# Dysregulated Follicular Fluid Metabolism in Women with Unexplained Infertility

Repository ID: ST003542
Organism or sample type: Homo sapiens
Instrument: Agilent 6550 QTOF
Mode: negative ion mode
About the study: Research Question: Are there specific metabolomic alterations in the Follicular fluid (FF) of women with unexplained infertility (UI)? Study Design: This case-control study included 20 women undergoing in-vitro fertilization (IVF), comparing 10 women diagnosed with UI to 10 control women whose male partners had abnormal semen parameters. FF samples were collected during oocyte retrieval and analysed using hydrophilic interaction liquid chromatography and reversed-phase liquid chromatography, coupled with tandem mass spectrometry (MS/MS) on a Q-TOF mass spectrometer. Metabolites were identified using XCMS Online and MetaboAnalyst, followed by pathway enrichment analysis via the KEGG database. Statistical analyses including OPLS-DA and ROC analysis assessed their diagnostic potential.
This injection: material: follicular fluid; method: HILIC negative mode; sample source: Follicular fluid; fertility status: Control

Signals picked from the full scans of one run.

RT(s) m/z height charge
1237 548.990 9.8e2 -
1237 506.990 9.4e2 -
1240 462.990 1.7e3 -
1240 356.976 1.6e3 -
1240 634.997 1.6e3 -
1240 514.988 1.5e3 -
1240 366.981 1.4e3 -
1240 398.986 1.4e3 -
1240 422.981 1.4e3 -
1240 414.992 1.4e3 -
1240 480.984 1.4e3 -
1240 430.987 1.4e3 -
1240 621.000 1.4e3 -
1240 640.999 1.4e3 -
1240 616.995 1.3e3 -
1240 755.003 1.3e3 -
1240 845.011 1.3e3 -
1240 566.997 1.3e3 -
1240 546.988 1.3e3 -
1240 656.999 1.3e3 -
1240 693.000 1.3e3 -
1240 448.985 1.3e3 -
1240 775.004 1.3e3 -
1240 676.998 1.2e3 -
1240 807.007 1.2e3 -
1240 644.993 1.2e3 -
1240 524.990 1.2e3 -
1240 508.995 1.2e3 -
1240 757.003 1.2e3 -
1240 931.012 1.2e3 -
1240 785.007 1.2e3 -
1240 594.997 1.2e3 -
1240 608.992 1.2e3 -
1240 444.985 1.2e3 -
1240 460.984 1.2e3 -
1240 817.008 1.2e3 -
1240 486.995 1.1e3 -
1240 743.000 1.1e3 -
1240 564.987 1.1e3 -
1240 855.009 1.1e3 -
1240 592.998 1.1e3 -
1240 534.992 1.1e3 -
1240 604.994 1.0e3 -
1240 309.045 1.0e3 -
1240 715.007 1.0e3 -
1240 492.986 1.0e3 -
1240 490.992 1.0e3 -
1240 454.989 9.6e2 -
1240 494.989 9.1e2 -
1240 474.989 8.9e2 -
1240 518.993 8.8e2 -
1240 461.993 8.6e2 -
1243 340.981 1.7e3 -
1243 382.988 1.7e3 -
1243 434.993 1.5e3 -
1243 446.994 1.5e3 -
1243 496.993 1.5e3 -
1243 793.006 1.3e3 -
1243 789.005 1.3e3 -
1243 546.994 1.3e3 -
1243 406.976 1.3e3 -
1243 622.999 1.3e3 -
1243 560.997 1.3e3 -
1243 873.016 1.3e3 -
1243 735.009 1.2e3 -
1243 759.004 1.2e3 -
1243 330.977 1.2e3 -
1243 861.015 1.2e3 -
1243 827.004 1.2e3 -
1243 791.010 1.2e3 -
1243 466.995 1.2e3 -
1243 572.994 1.2e3 -
1243 625.002 1.2e3 -
1243 504.986 1.2e3 -
1243 747.008 1.1e3 -
1243 498.986 1.1e3 -
1243 512.990 1.1e3 -
1243 713.004 1.1e3 -
1243 586.994 1.1e3 -
1243 542.997 1.1e3 -
1243 773.007 1.1e3 -
1243 598.999 1.1e3 -
1243 884.022 1.1e3 -
1243 554.993 1.0e3 -
1243 510.993 9.7e2 -
1243 954.016 9.6e2 -
1243 538.992 9.6e2 -
1243 814.012 9.4e2 -
1243 428.988 8.6e2 -
1243 942.018 8.5e2 -
1243 488.159 7.7e2 -
1247 348.988 1.7e3 -
1247 352.993 1.7e3 -
1247 991.026 1.4e3 -
1247 717.003 1.3e3 -
1247 803.008 1.3e3 -
1247 917.019 1.2e3 -
1247 626.996 1.2e3 -
1247 825.009 1.2e3 -
1247 516.992 1.2e3 -
1247 412.988 1.2e3 -
1247 654.998 1.1e3 -
1247 871.012 1.1e3 -
1247 839.006 1.1e3 -
1247 682.999 1.1e3 -
1247 478.997 1.1e3 -
1247 729.018 1.1e3 -
1247 362.984 1.0e3 -
1247 616.034 9.8e2 -
1247 433.165 9.6e2 -
1247 930.025 8.6e2 -
1247 950.023 8.5e2 -
1247 550.995 8.1e2 -
1247 908.021 7.7e2 -
1247 838.016 7.6e2 -
1250 328.982 1.5e3 -
1250 905.017 1.4e3 -
1250 329.993 1.4e3 -
1250 848.916 1.3e3 -
1250 278.983 1.3e3 -
1250 723.000 1.3e3 -
1250 889.017 1.3e3 1
1250 827.013 1.3e3 -
1250 361.094 1.3e3 -
1250 981.023 1.3e3 -
1250 618.997 1.2e3 -
1250 815.010 1.2e3 -
1250 182.985 1.2e3 -
1250 963.019 1.2e3 1
1250 749.006 1.1e3 -
1250 709.008 1.1e3 -
1250 448.991 1.1e3 -
1250 590.997 1.1e3 -
1250 668.999 1.0e3 -
1250 994.027 9.3e2 -
1250 976.025 9.0e2 -
1250 360.101 8.0e2 -
1251 484.994 1.6e3 -
1251 290.983 1.4e3 -
1251 320.992 1.4e3 -
1251 961.020 1.3e3 -
1251 811.005 1.3e3 -
1251 638.999 1.2e3 -
1251 298.990 1.2e3 -
1251 865.013 1.2e3 -
1251 282.993 1.2e3 -
1251 741.005 1.2e3 -
1251 659.001 1.1e3 -
1251 312.986 1.1e3 -
1251 580.997 1.1e3 -
1251 630.997 1.0e3 -
1251 236.976 1.0e3 -
1251 536.992 1.0e3 -
1251 984.024 8.6e2 -
1251 896.019 8.6e2 -
1251 860.020 8.4e2 -
1254 915.017 1.5e3 -
1254 771.011 1.4e3 -
1254 971.025 1.3e3 1
1254 731.007 1.3e3 -
1254 689.002 1.3e3 -
1254 843.014 1.3e3 -
1254 921.018 1.3e3 -
1254 502.992 1.2e3 -
1254 831.008 1.2e3 -
1254 885.012 1.2e3 1
1254 927.017 1.2e3 -
1254 663.000 1.2e3 -
1254 813.011 1.2e3 -
1254 682.934 1.2e3 -
1254 869.013 1.1e3 -
1254 757.006 1.1e3 -
1254 330.992 1.1e3 -
1254 472.994 1.0e3 -
1254 727.004 9.8e2 -
1254 649.005 9.7e2 -
1254 322.987 9.6e2 -
1254 872.021 9.1e2 -
1254 850.018 8.6e2 -
1254 918.020 8.3e2 -
1257 250.990 1.6e3 -
1257 879.010 1.4e3 -
1257 931.020 1.3e3 1
1257 316.982 1.3e3 -
1257 234.980 1.2e3 -
1257 937.020 1.2e3 1
1257 903.017 1.2e3 -
1257 602.998 1.2e3 -
1257 556.999 1.2e3 -
1257 835.015 1.2e3 -
1257 987.023 1.2e3 1
1257 923.017 1.2e3 1
1257 779.004 1.2e3 -
1257 823.009 1.2e3 -
1257 544.997 1.1e3 -
1257 797.013 1.1e3 -
1257 574.998 1.1e3 -
1257 709.000 1.1e3 -
1257 632.997 9.9e2 -
1257 512.996 9.6e2 -
